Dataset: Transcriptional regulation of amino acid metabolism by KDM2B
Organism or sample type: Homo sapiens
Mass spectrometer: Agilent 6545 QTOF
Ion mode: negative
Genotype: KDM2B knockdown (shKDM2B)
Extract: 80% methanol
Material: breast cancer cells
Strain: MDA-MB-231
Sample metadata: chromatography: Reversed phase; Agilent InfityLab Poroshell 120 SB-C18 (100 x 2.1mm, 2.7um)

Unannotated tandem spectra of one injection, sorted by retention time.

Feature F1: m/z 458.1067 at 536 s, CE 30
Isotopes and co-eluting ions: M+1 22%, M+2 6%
{"productMz": [124.0056, 149.9860, 205.0271, 340.0993, 343.0453, 366.0737, 380.1310, 381.1318, 414.1188], "abundance": [100, 6, 5, 11, 9, 3, 56, 6, 8]}

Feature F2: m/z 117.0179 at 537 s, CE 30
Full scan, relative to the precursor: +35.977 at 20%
{"productMz": [63.0462, 73.0277, 99.9243], "abundance": [38, 100, 75]}

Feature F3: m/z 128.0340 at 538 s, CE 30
{"productMz": [61.8162, 64.4780, 100.9921, 116.9094, 128.0344], "abundance": [41, 52, 44, 45, 100]}

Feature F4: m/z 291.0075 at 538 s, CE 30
{"productMz": [94.0732, 130.0168, 131.0123, 145.0285, 166.9917, 186.9969, 207.0043, 210.9818, 217.0359, 218.0311, 227.0113, 230.9883, 244.0293, 279.2319], "abundance": [3, 18, 21, 7, 14, 100, 46, 7, 8, 4, 8, 7, 5, 4]}

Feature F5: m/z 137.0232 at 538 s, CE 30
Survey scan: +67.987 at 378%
{"productMz": [72.9319, 91.0333, 93.0332, 108.0207, 137.0233], "abundance": [22, 16, 100, 25, 37]}

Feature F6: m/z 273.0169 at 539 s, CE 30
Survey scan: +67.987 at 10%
{"productMz": [59.0125, 69.0911, 114.0494, 119.1212, 129.0199, 130.0153, 143.0348, 149.0013, 169.0073, 189.0142, 196.1324, 208.9847, 211.1331, 212.9960, 232.9858, 240.1248], "abundance": [17, 10, 10, 8, 16, 12, 14, 18, 95, 29, 100, 12, 10, 16, 22, 18]}

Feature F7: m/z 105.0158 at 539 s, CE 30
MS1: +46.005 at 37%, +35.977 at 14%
{"productMz": [50.6856, 72.5811, 81.7007, 84.4503, 89.5876, 99.9556, 102.2062], "abundance": [55, 100, 60, 55, 61, 68, 65]}

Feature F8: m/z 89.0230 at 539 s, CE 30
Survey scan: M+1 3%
{"productMz": [59.0125, 71.0123, 71.2518, 89.0233], "abundance": [4, 4, 8, 100]}

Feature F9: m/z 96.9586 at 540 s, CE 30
{"productMz": [70.4251, 78.9574, 79.9557, 96.9584], "abundance": [3, 61, 5, 100]}

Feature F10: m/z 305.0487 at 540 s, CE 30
{"productMz": [60.9175, 102.0222, 130.0167, 131.0123, 154.9915, 173.0270, 174.0243, 175.0194, 181.0087, 201.0132, 201.9572, 220.9834, 224.9972, 243.0308, 244.0257, 260.0425, 261.0397, 262.0387, 286.0413, 287.0392, 288.0345], "abundance": [4, 3, 15, 12, 10, 38, 100, 41, 19, 8, 4, 17, 4, 9, 10, 4, 14, 11, 8, 46, 39]}

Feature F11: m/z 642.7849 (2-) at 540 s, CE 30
{"productMz": [96.0074, 127.0508, 128.0343, 129.0656, 130.1546, 146.0443, 238.0838, 276.6258, 348.6453, 354.6558, 433.6988, 440.2136, 441.1964, 442.7122, 455.7054, 476.2301, 482.2073, 482.7128, 498.2159, 498.7226, 504.2187, 520.2370, 524.7342, 525.2476, 546.7336, 547.2281, 568.7423, 569.2566, 622.7076, 677.4681, 698.2909, 812.8203, 903.4335, 1094.4760, 1095.4727, 1136.8098], "abundance": [16, 10, 100, 47, 5, 12, 5, 5, 12, 5, 16, 16, 6, 5, 6, 14, 28, 6, 13, 5, 6, 8, 7, 6, 60, 28, 18, 32, 5, 5, 6, 6, 6, 10, 8, 5]}

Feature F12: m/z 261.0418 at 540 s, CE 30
{"productMz": [129.0199, 130.0167, 131.0123, 216.0377, 217.0358, 218.0308, 219.0261, 242.0348, 243.0309, 244.0288, 261.0433], "abundance": [25, 100, 64, 2, 16, 28, 3, 2, 10, 10, 10]}

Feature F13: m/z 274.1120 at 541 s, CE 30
{"productMz": [59.0120, 72.9337, 86.9936, 96.9602, 105.0955, 129.0201, 130.0167, 131.0123, 140.9978, 143.0365, 144.0330, 145.0285, 161.8902, 169.0075, 170.9879, 196.1327, 197.1371, 231.0516, 240.1248], "abundance": [5, 5, 4, 5, 4, 19, 40, 10, 5, 8, 12, 6, 4, 5, 6, 100, 8, 11, 14]}

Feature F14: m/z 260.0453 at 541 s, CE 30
{"productMz": [128.0235, 129.0198, 130.0165, 131.0122, 154.9917, 174.9967, 216.0381, 217.0358, 218.0302, 242.0346, 243.0304, 260.0462], "abundance": [5, 63, 100, 30, 7, 6, 9, 27, 10, 6, 13, 7]}

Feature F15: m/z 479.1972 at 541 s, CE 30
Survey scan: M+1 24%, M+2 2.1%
{"productMz": [54.0051, 70.0293, 127.0865, 128.0702, 145.0981, 158.9875, 171.0770, 229.1338, 243.1459, 255.1140, 283.1765, 284.1828, 362.0026, 401.2225, 402.2235], "abundance": [5, 4, 27, 8, 6, 5, 78, 28, 6, 14, 100, 8, 6, 82, 12]}

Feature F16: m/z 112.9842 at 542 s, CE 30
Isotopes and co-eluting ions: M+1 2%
{"productMz": [68.9943, 112.9849], "abundance": [100, 5]}

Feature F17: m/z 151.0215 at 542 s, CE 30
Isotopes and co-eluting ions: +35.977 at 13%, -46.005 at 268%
{"productMz": [51.0745, 72.9290, 102.9998, 104.0196, 105.0160, 131.0123], "abundance": [7, 9, 8, 14, 100, 33]}

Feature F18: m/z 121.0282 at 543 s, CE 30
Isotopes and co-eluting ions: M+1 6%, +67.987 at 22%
{"productMz": [61.4893, 71.6713, 80.9923, 101.8475, 121.0282], "abundance": [6, 16, 7, 6, 100]}

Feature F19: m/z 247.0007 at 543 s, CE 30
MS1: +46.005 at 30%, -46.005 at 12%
{"productMz": [68.9944, 71.1043, 74.0143, 92.9947, 94.9937, 102.0036, 112.9848, 115.0191, 129.0185, 130.0153, 131.0123, 133.0804, 144.9904, 173.0270, 174.0240, 176.9968, 178.9927, 186.9995, 198.9984, 201.0213, 202.0201, 203.0341, 206.9875, 217.0360, 218.0307, 219.0269, 220.0265, 226.9951, 246.9994], "abundance": [23, 8, 4, 14, 31, 4, 40, 37, 5, 12, 6, 4, 6, 15, 21, 100, 6, 6, 5, 8, 27, 9, 9, 31, 50, 9, 5, 12, 10]}

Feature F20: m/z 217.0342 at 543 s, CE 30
{"productMz": [59.0120, 72.9307, 86.0085, 87.0051, 124.9567, 126.9490, 130.0167, 131.0123, 133.0251, 146.9593, 152.9959, 155.1073, 171.1024, 172.0275, 176.9949, 197.0032, 199.0250, 200.0194, 217.0329], "abundance": [1, 1, 6, 6, 1, 1, 1, 1, 1, 1, 2, 6, 3, 2, 1, 2, 2, 3, 100]}

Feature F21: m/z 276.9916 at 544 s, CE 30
{"productMz": [64.8935, 80.9633, 94.0844, 130.0152, 131.0122, 144.0314, 145.0284, 146.0108, 147.0066, 189.1326, 192.9899, 212.9960, 216.9905, 232.0475, 233.0433, 258.0454], "abundance": [2, 4, 2, 23, 73, 9, 34, 6, 2, 2, 100, 9, 3, 9, 17, 5]}

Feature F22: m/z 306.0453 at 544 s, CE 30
{"productMz": [69.9460, 73.9473, 130.0153, 131.0127, 154.9915, 173.0270, 174.0224, 175.0193, 181.0061, 192.9874, 202.9929, 217.0329, 218.0311, 219.0269, 220.9861, 229.1348, 244.0293, 245.0231, 261.0437, 262.0379, 263.0352, 287.0390, 288.0333, 289.0326], "abundance": [3, 3, 10, 25, 3, 9, 90, 100, 8, 5, 4, 4, 4, 4, 5, 3, 11, 5, 5, 14, 6, 26, 60, 19]}

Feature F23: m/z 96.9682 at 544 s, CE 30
{"productMz": [78.9574, 79.9557], "abundance": [100, 6]}

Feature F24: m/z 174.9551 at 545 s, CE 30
{"productMz": [118.9648, 146.9593, 154.9914, 160.9758, 174.9557], "abundance": [11, 100, 6, 5, 10]}

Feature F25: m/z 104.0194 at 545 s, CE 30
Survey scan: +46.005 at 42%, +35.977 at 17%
{"productMz": [88.5915, 89.7447, 101.6781], "abundance": [90, 85, 100]}

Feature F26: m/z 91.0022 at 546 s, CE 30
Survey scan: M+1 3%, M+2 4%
{"productMz": [51.8158, 61.9007, 70.5964, 70.7282, 83.6318, 85.2129], "abundance": [32, 35, 34, 100, 31, 29]}

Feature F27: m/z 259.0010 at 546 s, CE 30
{"productMz": [71.9448, 87.0075, 128.0235, 129.0197, 130.0164, 131.0109, 146.9373, 154.9912, 174.9971, 195.0043, 216.0384, 217.0329, 218.9900, 230.2012, 234.7600, 238.9923, 242.0349], "abundance": [8, 6, 21, 100, 87, 6, 7, 45, 63, 17, 33, 20, 8, 4, 5, 7, 16]}

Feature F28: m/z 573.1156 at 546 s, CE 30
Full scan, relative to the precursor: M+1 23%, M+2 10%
{"productMz": [64.9510, 72.9343, 74.0053, 76.9483, 86.0237, 99.9850, 112.0025, 151.9833, 180.1132, 202.1916, 224.1033, 229.1347, 253.1351, 255.1140, 258.0887, 259.0549, 275.8811, 298.1550, 342.1474, 363.8520, 376.1353], "abundance": [17, 9, 100, 9, 76, 11, 38, 62, 23, 8, 74, 84, 11, 12, 13, 9, 11, 33, 40, 9, 29]}

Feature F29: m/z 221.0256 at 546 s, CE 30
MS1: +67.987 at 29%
{"productMz": [71.0617, 83.0488, 89.0034, 92.9947, 112.9997, 130.0167, 131.0123, 137.0020, 154.9915, 157.0078, 174.0243, 175.0191, 176.0185, 180.9900, 184.8784, 185.8743, 190.0189, 191.0141, 192.9874, 221.0251], "abundance": [23, 8, 19, 11, 9, 8, 18, 13, 29, 9, 33, 100, 12, 19, 9, 29, 8, 10, 10, 39]}

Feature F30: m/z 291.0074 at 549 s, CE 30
{"productMz": [81.0726, 129.0185, 130.0152, 131.0125, 145.0268, 152.8435, 166.9917, 176.9145, 180.9876, 182.9879, 186.9970, 188.0003, 202.9929, 207.0046, 210.9818, 217.0329, 218.0311, 227.0113, 230.9883, 243.0308, 245.0267, 246.9810, 255.8887, 271.0009, 285.9403], "abundance": [3, 5, 25, 20, 6, 3, 15, 3, 4, 4, 100, 4, 4, 40, 6, 6, 6, 11, 7, 5, 5, 4, 5, 6, 4]}

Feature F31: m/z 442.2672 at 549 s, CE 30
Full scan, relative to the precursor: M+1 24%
{"productMz": [72.9313, 73.0390, 90.8786, 111.0186, 127.0494, 130.0858, 144.0774, 157.1328, 158.9229, 166.0866, 181.9359, 201.1244, 239.1501, 257.1631, 263.9155, 267.1827, 270.2199, 314.2061, 341.2556, 385.2440, 398.2811, 442.2706], "abundance": [2, 4, 2, 2, 4, 62, 43, 3, 2, 4, 2, 19, 6, 4, 2, 10, 11, 3, 10, 3, 8, 100]}

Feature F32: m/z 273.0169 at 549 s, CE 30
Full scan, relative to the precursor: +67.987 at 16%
{"productMz": [59.0125, 60.9247, 76.9559, 129.0199, 130.0153, 131.8987, 142.9910, 149.0013, 169.0076, 180.9876, 189.0142, 212.9989, 232.9824, 236.7894, 256.0519], "abundance": [11, 10, 12, 26, 27, 13, 15, 14, 100, 16, 52, 23, 31, 13, 14]}

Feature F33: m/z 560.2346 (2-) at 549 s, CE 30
{"productMz": [77.6639, 96.0074, 109.0157, 115.0867, 164.0709, 167.0451, 170.0565, 244.0620, 250.0466, 283.1406, 323.1348, 338.1095, 340.1648, 494.1997, 538.2256], "abundance": [10, 15, 100, 68, 16, 57, 16, 66, 13, 15, 50, 26, 35, 61, 17]}

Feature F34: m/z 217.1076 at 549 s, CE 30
{"productMz": [51.9164, 86.0086, 87.0053, 130.0153, 131.0123, 133.0091, 144.0314, 147.1402, 152.1326, 152.9959, 155.1070, 171.1030, 172.0275, 176.9949, 197.0032, 199.0969, 200.0199], "abundance": [6, 45, 57, 12, 8, 9, 7, 6, 6, 18, 100, 32, 20, 12, 20, 16, 30]}

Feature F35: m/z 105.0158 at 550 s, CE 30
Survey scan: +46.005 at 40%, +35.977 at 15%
{"productMz": [56.5716, 72.5793, 92.0937], "abundance": [70, 100, 77]}

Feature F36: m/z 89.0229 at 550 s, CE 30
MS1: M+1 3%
{"productMz": [50.1727, 50.6076, 51.3561, 52.4099, 71.2530, 85.0556, 87.0075, 89.0233], "abundance": [3, 3, 3, 3, 6, 3, 4, 100]}

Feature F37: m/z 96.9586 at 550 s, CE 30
{"productMz": [78.9574, 79.9557, 96.9584], "abundance": [58, 6, 100]}

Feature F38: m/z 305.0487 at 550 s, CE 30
{"productMz": [72.9313, 78.9388, 108.1389, 130.0166, 131.0123, 154.9915, 173.0272, 174.0244, 175.0193, 176.9949, 181.0082, 192.9899, 201.0132, 218.0311, 220.9839, 243.0308, 244.0293, 261.0437, 262.0387, 286.0413, 287.0392, 288.0338], "abundance": [3, 3, 3, 18, 11, 12, 31, 100, 44, 3, 13, 7, 12, 4, 16, 8, 7, 10, 11, 10, 48, 46]}

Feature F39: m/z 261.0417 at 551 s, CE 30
{"productMz": [129.0198, 130.0167, 131.0123, 187.0967, 216.0388, 217.0328, 218.0309, 219.0264, 243.0305, 244.0291, 261.0432], "abundance": [27, 100, 61, 2, 2, 16, 27, 5, 10, 8, 9]}

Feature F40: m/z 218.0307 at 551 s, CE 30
{"productMz": [86.0084, 87.0051, 130.0153, 131.0123, 144.0298, 155.1068, 156.1103, 170.9857, 171.1024, 172.0275, 173.0250, 178.9904, 198.9824, 199.0969, 200.0198, 201.0159, 218.0311], "abundance": [2, 5, 1, 1, 1, 3, 1, 1, 1, 1, 2, 1, 1, 1, 2, 1, 100]}
